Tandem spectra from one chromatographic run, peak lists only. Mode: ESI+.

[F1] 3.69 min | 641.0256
621.9908|4054
604.0123|3378
602.0377|10000
601.9323|3108
591.1010|2973
569.5870|4324
542.2934|3919
538.0214|3919
488.7823|4730
478.7959|4459
435.9943|4595
425.0081|4324
418.9926|3108
399.0709|3108
349.1849|4324
311.9842|3378
311.9523|3243
307.9330|4459
289.9639|3378
287.0178|3378
274.9244|6216
181.1210|4054

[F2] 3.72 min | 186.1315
186.1320|2006
182.1277|439
181.1265|5049
169.1189|269
164.1176|399
164.1006|319
164.0559|279
163.1152|10000
162.0655|339
159.9668|289
145.1059|998
135.0766|449
128.0936|479
127.0943|699
121.0699|559
107.0498|579
97.0444|289
93.0350|798
92.0687|319
80.0233|329
79.0197|968
75.0266|1048

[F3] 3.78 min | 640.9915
637.6842|2288
637.0268|2797
633.2628|2035
623.0306|3137
610.9221|1950
603.0359|3984
602.0190|10000
599.4345|2797
566.9509|2205
548.9746|2120
523.5089|2288
517.9954|2967
499.4172|2205
483.3191|2120
409.1382|2542
397.4861|2205
338.9534|2627
332.9303|2205
264.9589|2288
248.9102|2542
246.9246|1780
136.9126|2797

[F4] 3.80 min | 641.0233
630.9980|2934
623.9514|2801
602.0266|10000
600.7018|3333
584.0174|3067
571.9708|4001
561.0755|2934
542.0046|2934
517.9997|4267
511.7393|2801
465.4225|3602
464.4502|4001
459.0091|3868
437.9809|3067
435.9718|2934
393.9823|4001
366.9075|2934
316.9446|2934
291.0301|3868
287.9508|6003
268.9211|2801
267.9387|3602

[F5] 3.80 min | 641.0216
622.0317|3430
603.0234|7061
602.0284|10000
592.7902|2549
581.9890|3235
560.8287|2549
551.3274|3040
544.2190|2451
537.9760|3333
530.0681|3628
521.2266|2549
475.9934|2942
436.9802|3823
435.0050|2549
393.8764|2744
343.1097|2942
318.0247|3235
283.0947|2451
246.9579|2942
225.9922|2646
222.9723|2646
189.0454|3333

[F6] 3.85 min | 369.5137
360.0143|10000
358.7441|6792
358.0126|9624
357.0085|6226
339.7332|4905
339.2549|4905
338.7708|6792
338.6747|5283
332.9661|4905
327.1194|6416
326.0687|7734
309.9079|5283
302.0306|5474
271.9346|5283
265.9402|6226
248.0221|5283
247.9334|4717
229.0102|4717
202.9274|4717
165.9450|4717
157.0941|5283
120.9772|8682

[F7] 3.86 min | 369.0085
367.2347|4426
367.1484|4753
359.9868|9019
359.0110|4753
358.0065|10000
355.9593|4426
349.0080|8032
348.7891|4263
348.6954|4263
348.0043|6558
330.9513|4590
311.9799|5737
311.0885|4099
309.9513|4753
307.1872|4426
285.9999|5576
268.0372|4917
247.9366|9673
244.9062|5576
214.9799|3770
211.1744|4590
172.0107|4917

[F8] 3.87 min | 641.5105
641.5117|4753
638.2458|3564
621.9931|3367
602.0232|10000
565.5146|2573
559.9397|2377
542.0921|2278
516.9872|2476
475.0040|2573
455.9864|5049
429.1780|4060
409.1324|2278
353.9626|3169
295.9782|3169
286.0694|2178
283.1571|2476
280.9846|2278
269.8540|2079
247.9335|2178
227.9236|3464
171.9841|3069
138.9990|2278

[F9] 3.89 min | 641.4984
641.5015|6579
631.9991|5069
629.7274|3015
603.2667|3425
603.0179|3562
602.0231|10000
571.0569|3699
569.9652|3425
496.0042|3015
454.0649|3974
437.9851|3699
376.9417|2878
371.9798|4249
338.9911|4249
330.8362|5206
276.0534|4386
274.9256|2740
268.0604|4111
257.9245|3015
211.0441|3152
183.9444|2878
154.9324|2878

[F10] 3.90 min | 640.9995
641.0021|10000
638.9489|2212
623.0303|2389
622.0163|2301
602.0240|4160
554.4879|2832
478.9304|2212
467.9975|3452
450.9894|2654
377.9681|2654
375.9990|2301
353.9649|3716
316.9936|2389
311.1914|2478
310.9367|1947
286.0847|2124
272.9668|2389
268.9235|2124
262.0945|2744
242.8680|2478
229.9283|2566
184.9688|2920

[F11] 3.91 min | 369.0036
367.2032|2974
358.0015|3647
350.9950|4460
350.0092|10000
345.9627|3108
345.1281|2974
340.0058|2974
336.3277|3784
333.0291|3918
322.9055|3379
322.1313|3918
308.9336|3784
306.9960|5405
288.2066|4055
279.0395|3379
270.9953|2974
262.0500|4189
259.9405|3513
193.9107|3242
149.9992|4324
139.0175|3108
138.9848|4324

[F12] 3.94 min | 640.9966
641.0002|10000
602.0115|4324
597.1245|1243
593.0507|1514
582.0143|2217
555.5279|1298
547.2921|1946
532.9242|1730
518.0187|2324
509.4669|1405
501.5914|1783
499.0539|1460
465.0772|1405
462.9988|1298
415.9770|1730
352.0054|1243
279.0771|1514
252.9290|1460
245.0862|1783
244.9293|1189
231.0336|1514
161.0955|1460

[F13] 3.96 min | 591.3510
589.2195|509
555.0065|648
549.0900|486
532.5471|555
530.9622|695
483.0016|602
462.0078|417
460.9901|463
423.8388|463
412.9898|625
396.7970|695
392.1443|695
379.0912|417
374.9728|463
355.0913|602
309.0229|440
301.0034|579
279.1967|1736
278.1913|10000
264.9107|440
234.1418|2061
205.1008|810

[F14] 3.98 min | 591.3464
524.0600|725
490.4856|533
483.1054|490
482.2979|555
427.9817|512
384.9769|661
383.8951|426
295.0038|597
280.1974|426
279.1944|2367
278.1915|10000
245.0360|490
234.1368|895
233.1310|1514
224.8362|405
217.1238|405
215.9134|555
207.0540|469
200.9590|533
155.0714|405
142.9500|533
128.0568|448

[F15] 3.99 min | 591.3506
574.3208|557
566.4786|641
548.9891|668
533.0092|529
529.4491|780
503.4538|891
445.3424|613
408.9932|557
400.1836|585
389.9476|752
388.9592|585
383.0159|585
366.9073|696
346.0152|891
302.9206|919
294.9390|1086
282.8364|501
279.1917|1588
278.1907|10000
235.1374|836
191.0830|724
105.0722|1142

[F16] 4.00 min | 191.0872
191.0880|10000
189.0654|570
185.0359|741
181.0797|854
180.9824|484
168.0662|798
167.0550|826
167.0288|769
152.0608|456
100.0749|854

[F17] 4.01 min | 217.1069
217.1059|10000
211.0110|1519
203.0809|570
202.1018|791
202.0798|2405
200.1531|949
193.0012|601
185.0853|570
175.0356|633
168.0015|570
165.0088|886

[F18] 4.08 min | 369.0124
367.2128|3828
367.0105|3950
365.2326|5308
358.0056|4321
350.0049|3579
349.0042|10000
348.7212|5557
348.0628|2839
338.9995|8271
338.9406|5430
335.8604|4443
328.7225|3579
325.0126|2964
321.1430|4075
308.7048|3210
278.9774|3704
270.9529|4197
266.9258|2839
256.9626|3086
251.0392|4197
212.9149|3086
101.0618|3210

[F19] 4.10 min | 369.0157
357.2328|4835
349.0031|8166
342.1224|3668
339.0723|3668
339.0055|3836
329.0013|4667
328.7520|5333
326.7935|3836
324.3214|3668
316.9421|3668
298.9950|8503
290.9280|4169
286.9838|7335
265.9434|6834
247.9357|3668
246.7287|5168
242.9336|3668
204.9753|10000
192.9521|3836
167.0293|3668
147.9554|3668
147.1171|4334

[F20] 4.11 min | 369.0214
360.0226|9443
358.0030|8335
348.7386|10000
347.9980|4722
340.0098|5557
339.7637|3333
338.6742|5972
334.0235|4583
331.6721|4028
314.9502|4028
308.9921|4307
306.9943|3750
276.7202|3611
268.0797|3193
256.9769|3889
248.9309|3750
194.9658|3057
194.0368|3333
182.9595|3193
163.1155|3611
160.9899|3333
120.9720|3333

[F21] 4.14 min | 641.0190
620.0418|2298
618.0100|2758
603.0367|4252
602.0172|10000
594.9678|2874
577.9503|2758
538.0327|3447
474.0062|2644
465.2631|3219
454.9021|2644
407.9207|2298
348.9125|3791
292.9870|2298
291.9146|2644
269.0810|2644
260.9694|2874
229.9496|2298
226.9811|2298
212.9109|4023
201.0142|3563
191.9607|3333
191.1051|2414

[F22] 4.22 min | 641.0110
615.1821|1880
614.9937|2649
602.0234|10000
576.0121|1880
570.9105|2307
561.9792|2563
524.0396|2393
492.1746|1965
477.9827|2393
433.1097|2478
431.0201|2820
355.9675|2307
353.0977|1880
265.0670|2136
264.0568|2478
247.9327|1965
216.9739|2478
210.9205|1794
188.9631|2563
174.0726|2563
171.0179|2222
167.0195|1794

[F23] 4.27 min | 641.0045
622.0398|5527
603.0261|6314
599.8704|6050
599.0447|5791
598.9818|7105
590.8280|8682
583.0312|10000
582.0131|8945
573.9125|5527
558.0261|5527
550.4998|6577
535.0009|6314
498.8961|6314
465.9646|6577
459.9767|5527
423.0955|5791
393.9810|6050
310.0198|6841
293.9923|5791
266.9316|5527
227.0303|6314
136.0087|9209

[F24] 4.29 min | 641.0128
637.9694|3661
622.0568|3661
602.0419|10000
582.0103|3661
562.0109|3294
555.9448|2682
551.0835|3416
529.9438|3172
527.2552|3294
501.3535|5489
482.9947|3781
482.1251|2682
455.9901|3901
451.0183|3049
431.0465|2927
394.8714|3049
350.6812|3172
329.0402|3416
257.9255|2805
245.9357|3172
188.0540|3294
163.0360|2682

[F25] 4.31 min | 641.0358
602.0245|10000
570.7104|4768
562.8983|4614
554.8555|4307
548.9761|4153
530.8917|4768
503.5243|3845
455.9626|3845
403.3575|7690
389.9955|4460
385.2154|3999
345.0172|3691
335.1915|3999
311.3116|4460
303.6692|5537
294.9473|3691
288.9386|5693
273.9420|4153
234.1325|4460
200.0053|3845
193.9871|4922
190.9767|3845

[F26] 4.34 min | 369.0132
367.2027|4517
361.0121|4839
360.0113|3708
358.0154|3708
355.0638|5322
343.0740|3708
341.1003|3386
338.7391|4517
332.9434|6289
327.9888|10000
312.9343|3708
310.6971|4033
310.1260|3708
284.9433|4194
279.9785|4839
272.9494|3225
271.9610|4678
268.2692|3547
267.9375|4194
246.9210|3225
202.0167|5000
162.8531|7417

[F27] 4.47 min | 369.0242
353.2171|4265
351.0126|3823
349.0047|5737
348.7553|5586
347.9871|6914
346.9062|4558
342.9379|5000
340.9471|6763
340.0436|3970
339.0032|6177
338.7000|3970
320.0085|5586
285.9336|5000
279.8545|5000
271.9323|3381
270.9749|3677
268.2571|3530
247.9382|10000
229.9217|4119
212.9148|4265
175.0056|3530
148.9687|5439

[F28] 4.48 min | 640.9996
640.9914|10000
638.0292|2469
622.0554|1729
619.9349|1975
602.0262|7964
548.9701|2593
543.3712|1852
540.0291|1852
459.9991|1914
395.9803|1729
384.9296|1914
382.0139|1605
370.0265|1605
343.1774|1605
322.1096|1790
317.2044|2098
274.9279|2161
273.1064|1605
240.0245|1790
174.9604|1605
129.1059|2037
88.0652|2222

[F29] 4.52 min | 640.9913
640.9946|10000
621.9967|891
614.0500|1267
603.0613|1130
602.0275|1713
582.0164|1713
565.0200|1301
555.4958|891
532.9910|1061
524.9327|856
475.9913|959
451.9721|1404
430.9262|993
309.0255|856
308.7690|788
278.9242|1061
274.9460|993
226.9547|2089
217.0715|959
179.1025|1027
146.0973|959
139.0119|788

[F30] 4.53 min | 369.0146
360.0014|8037
359.2473|4285
355.9463|4285
349.2023|5356
348.9980|10000
347.6983|5894
347.0436|5894
338.7290|4285
325.0012|5713
320.0324|6069
317.0052|5000
316.9409|4285
309.0063|5356
212.9223|4465
209.9538|4285
209.0935|4465
193.9734|4644
181.1979|4465
149.0526|3928
120.9781|3928
113.0583|3928
109.0628|4285

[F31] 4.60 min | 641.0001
641.0004|10000
620.0377|1776
611.8496|1448
571.3243|1448
535.0686|1448
533.0118|1578
507.5176|1514
497.9915|1448
475.9861|1710
441.8255|1382
427.1981|1776
427.1697|2040
417.9598|1908
415.9736|1448
366.9865|1842
364.7983|1448
351.1972|1644
310.0215|1382
259.9205|1382
248.9860|2236
205.0601|1974
124.9919|1908

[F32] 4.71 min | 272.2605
272.2592|3662
257.0514|3662
256.2713|10000
256.2333|2253
191.0437|3943
102.0857|4226
88.0781|7183
84.9577|3943

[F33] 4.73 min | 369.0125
367.2123|5000
357.7332|6924
357.0291|4807
356.4391|5576
353.9576|5190
353.2273|4807
350.0004|7114
349.0002|8652
338.9914|6348
333.6709|5962
327.8196|6538
313.0233|5771
297.9944|10000
287.0565|4807
265.1307|5771
252.0258|6348
251.0808|5576
247.9334|9614
246.9301|4807
229.9040|6348
175.1452|5190
117.9934|4614

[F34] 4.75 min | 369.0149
360.0105|4707
358.0132|10000
356.0250|3411
353.9296|3293
349.0092|7295
348.0105|5649
343.6958|3293
339.7274|3882
338.0188|6704
335.1443|3059
328.7274|3999
322.9626|3176
317.0044|4587
314.1899|3765
313.9403|3411
307.7281|3765
254.9263|3999
250.9469|5767
247.9346|6001
246.9177|3647
175.0294|3176
164.9291|3411

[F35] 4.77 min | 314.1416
314.1418|693
295.1926|405
287.1110|396
287.0847|243
286.1125|1565
269.0984|1870
268.0972|10000
254.9339|270
237.1783|261
213.1158|441
212.1113|756
201.0789|252
185.1150|423
184.1135|935
171.0597|243
167.0633|270
158.0609|252

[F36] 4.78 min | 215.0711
212.0914|5000
204.0640|7576
190.0455|5645
184.1103|10000
183.0907|4193
170.9886|4355
160.9459|3548
149.9401|3226
132.9058|3710
121.0085|4031
118.9989|3226

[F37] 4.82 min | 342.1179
342.1165|10000
337.2129|366
335.1014|453
334.0950|1027
333.3269|652
333.1233|1897
328.1058|1863
325.2619|670
319.0990|383
316.0861|940
314.0838|2002
298.0795|662
294.1060|696
292.0887|453
276.0934|366
276.0668|383
269.0987|1375
268.0970|7588
212.1039|635
195.9986|366
184.1158|897
95.0158|531

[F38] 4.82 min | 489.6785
489.6779|10000
487.0579|200
388.1078|273
343.1221|367
342.1175|3181
334.0969|510
333.1141|1261
329.1037|151
328.1032|1202
319.0974|302
316.0858|416
314.0856|424
305.0839|107
298.0748|294
294.1025|259
286.1041|112
276.0915|377
269.1017|381
268.0970|1836
258.0807|218
212.1068|260
184.1114|327

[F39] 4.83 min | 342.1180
342.1180|10000
340.1311|600
334.0965|675
333.1135|3308
328.1037|1527
325.2556|525
319.0973|684
316.0843|1115
314.0852|1218
301.1003|384
298.0703|384
294.1007|712
286.1050|712
280.0674|431
277.0941|459
276.0883|375
269.1183|628
268.0962|4883
258.0799|469
212.1046|422
184.1092|1527
109.1047|394

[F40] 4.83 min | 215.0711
215.0710|10000
213.1107|766
212.1068|2517
206.7566|635
206.0679|919
204.0973|416
204.0615|4507
203.7716|481
193.0814|503
185.1183|853
184.1083|3020
170.9824|481
168.0703|394
167.0643|722
155.0838|481
145.0760|372
121.0173|481
103.0071|722

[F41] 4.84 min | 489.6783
489.6784|10000
487.0577|279
388.1073|218
343.1234|349
342.1177|3157
335.0998|134
334.1009|415
333.1147|911
328.1030|1199
319.0979|229
316.0853|531
314.0868|439
298.0750|310
294.1010|236
292.0856|129
286.1082|142
276.0910|416
269.1002|332
268.0974|2002
258.0813|215
212.1066|370
184.1121|362

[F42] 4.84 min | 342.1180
342.1184|10000
334.0969|1531
333.3528|726
333.1145|2401
328.1027|4143
319.3427|567
316.0872|1214
314.0871|4050
305.0953|686
301.1166|594
298.0750|910
294.0952|673
286.0809|541
276.1015|1279
269.1022|1833
268.0963|5806
258.0844|554
240.0980|515
212.1064|844
185.1196|620
184.1104|1267
165.0588|541

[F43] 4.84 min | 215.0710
215.0721|10000
213.1096|2151
212.1064|3547
210.0607|699
206.0647|1129
205.8112|968
204.2337|726
204.0647|2366
194.2375|806
190.2246|699
190.0880|887
185.1227|753
184.1121|2097
183.1000|672
180.0811|591
172.0439|1049
169.0810|618
156.0840|833
149.9422|833
134.0157|995
130.0646|833
84.9934|833

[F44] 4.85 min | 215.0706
215.0719|10000
213.0773|402
212.1073|749
206.8130|237
206.0737|612
204.9628|183
204.0641|1708
203.7709|311
202.0944|292
200.0333|466
190.0545|311
185.1648|292
185.1170|201
184.1142|1096
169.0135|146
135.0051|164
134.0149|192
133.9284|183
132.8882|155
122.1020|192
121.0229|183

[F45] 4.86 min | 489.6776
489.6786|10000
487.0570|462
388.1081|518
370.0939|189
343.1179|515
342.1180|4905
334.0998|790
333.1131|1442
329.1033|222
328.1023|2124
319.0963|301
316.0861|1015
314.0860|944
298.0774|303
294.1025|605
276.0912|744
269.1017|496
268.0974|2954
258.0793|407
240.0708|195
212.1070|495
184.1116|601

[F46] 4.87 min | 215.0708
215.0718|10000
213.0689|514
212.1003|1149
206.9425|311
206.0688|500
204.0656|3149
199.0547|378
192.9763|243
192.2176|270
191.0551|378
190.2088|554
184.1102|1189
172.9595|405
170.0071|270
168.0638|257
156.0816|257
152.0235|378
133.9206|365
131.9408|297
121.0159|622
103.0067|216
85.0020|405

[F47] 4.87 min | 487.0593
487.0594|4856
390.1092|1023
364.9829|519
342.1170|10000
341.8473|565
338.7994|626
337.1229|519
334.0974|1985
333.3558|1023
333.1147|2351
328.9525|534
328.1079|2520
316.0820|1542
314.0988|1069
314.0181|672
306.1060|580
305.0793|519
294.1032|1191
276.0817|1252
269.1005|2443
268.0967|6504
212.1098|947

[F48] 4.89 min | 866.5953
863.0767|1428
849.1558|825
827.0303|793
826.0693|793
654.0826|762
653.9911|3206
622.0261|730
598.0919|762
539.2957|698
533.8527|984
516.3044|889
450.9413|698
412.8658|730
396.9832|920
394.9698|857
361.9527|793
337.1184|889
336.1190|10000
258.0851|730
240.9425|667
213.0383|698
146.1135|1270

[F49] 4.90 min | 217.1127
215.0659|10000
212.1075|4471
208.9635|3058
206.0633|9649
201.0651|5176
199.0578|2118
194.7840|3412
190.0892|3412
190.0412|3293
189.9813|1882
185.1158|2704
184.1137|4471
158.0872|2588
156.9799|1999
146.9916|2588
118.0600|3177

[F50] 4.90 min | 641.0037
640.9978|10000
622.1970|4910
606.8560|4727
602.0245|6362
595.1531|4182
576.0381|3818
562.0019|4727
533.6297|6909
529.0013|6548
472.1156|4727
469.1790|4546
427.1339|3999
415.9881|5093
412.2054|3999
410.1104|3999
407.1401|5273
328.1019|5093
327.1958|5454
319.9963|3818
298.0603|3999
287.2808|3635
250.9084|5454

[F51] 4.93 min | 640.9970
641.0021|10000
630.5477|2830
622.9300|2452
610.0341|2642
602.9807|2452
596.0630|2358
574.9029|2170
563.0179|2546
560.5516|2452
552.5757|2170
540.3372|2358
440.4252|2737
379.1791|3396
377.0742|2170
317.1319|3020
310.9740|3208
306.9190|2452
281.9132|2358
272.0522|3491
259.0138|2452
209.0570|4058
147.1168|2642

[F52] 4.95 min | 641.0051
641.0048|10000
624.0352|1270
611.0128|1270
608.0090|1573
602.0219|2793
601.9396|1523
586.2655|1675
545.0604|2030
532.3928|1523
516.0118|1371
496.9644|1270
451.1059|2081
437.9854|1472
373.0278|1472
359.0296|1218
345.9478|1472
295.0983|1371
235.0725|1270
159.0637|1421
133.0791|1270
118.9989|1218
91.0525|1270

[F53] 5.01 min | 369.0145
367.2671|10000
367.2077|7046
360.0092|7954
358.0115|7046
356.2407|4773
354.1742|6592
348.9938|8638
348.7157|5000
329.9712|5000
290.9272|5229
267.2744|5908
267.1560|5000
261.0096|5684
250.0036|8184
247.9311|6138
244.9774|7954
225.0456|4773
156.9312|7046
131.0839|4546
120.9806|5454
109.0120|7046
91.0559|5454

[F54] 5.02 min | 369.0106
367.2485|5801
358.0005|5200
353.9628|4800
349.0038|10000
340.0057|5801
338.9968|4600
323.3883|4399
307.9971|8198
293.0695|5000
287.9591|5200
268.1450|5200
253.0592|5801
249.9287|4600
249.1873|4600
243.9974|7798
232.9287|4800
229.9077|4399
191.9576|5000
188.1019|5801
167.9346|4800
129.0532|5801
112.9769|4399

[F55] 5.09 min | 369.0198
367.1443|5898
355.9549|7952
354.8994|8717
353.9564|8205
344.0766|5898
329.1848|4874
327.1202|4618
317.7277|7952
317.0382|8976
307.9552|4618
297.2396|4618
295.0747|7440
291.9804|4618
283.3500|10000
267.0098|4618
252.0467|8976
250.9346|5130
247.1561|7440
229.9278|4618
169.0883|7693
138.9875|7181
86.0949|7952

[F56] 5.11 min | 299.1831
299.1821|10000
287.0420|1010
280.2103|599
280.1411|662
279.2296|536
273.0094|757
253.0777|1104
242.0377|536
217.1422|851
209.0578|1041
187.1339|757

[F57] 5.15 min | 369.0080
369.0080|1292
367.2665|5220
367.2076|2253
361.0299|804
360.0097|6035
359.2486|1199
358.0090|7930
356.0868|896
351.0167|790
350.0014|1199
349.0028|10000
348.7179|1949
348.0016|4006
340.0118|738
339.7600|962
339.0042|4902
338.7324|1251
338.7045|764
338.0029|2490
328.9967|870
328.7399|751
131.0822|724

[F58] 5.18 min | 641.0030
637.9621|10000
622.0102|8486
600.0724|6362
591.0629|5757
585.5119|6665
579.5258|8486
576.3397|9092
524.4970|7578
495.5961|6060
397.2475|5757
389.0456|5757
386.2484|9092
385.2562|6060
384.8208|6968
375.8740|6362
350.0673|7271
335.9500|6665
312.3032|6060
307.1224|6665
271.9736|5757
236.9815|7881
211.1369|8486

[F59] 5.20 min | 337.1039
337.1066|10000
321.1546|342
316.1310|380
316.0254|279
315.0855|253
315.0306|545
313.1904|241
302.1450|291
296.0331|393
294.9660|291
291.2264|418
280.1928|291
258.9840|393
247.1221|279
239.0641|266
236.1204|291
211.1557|279
203.0217|291
192.8887|291
177.0484|266
153.0521|291
133.0055|304

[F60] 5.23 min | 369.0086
358.0220|5859
357.9967|3572
352.7041|8145
348.9952|10000
348.7327|4285
346.2081|4714
345.2744|3999
345.1034|3572
339.0062|3572
338.0044|4714
327.9956|3428
325.0576|5713
316.8553|3572
315.1848|2856
288.7165|5142
286.9424|3713
267.9363|3000
245.9987|4856
240.9849|3286
225.0271|4570
170.9835|4570
131.0751|3286
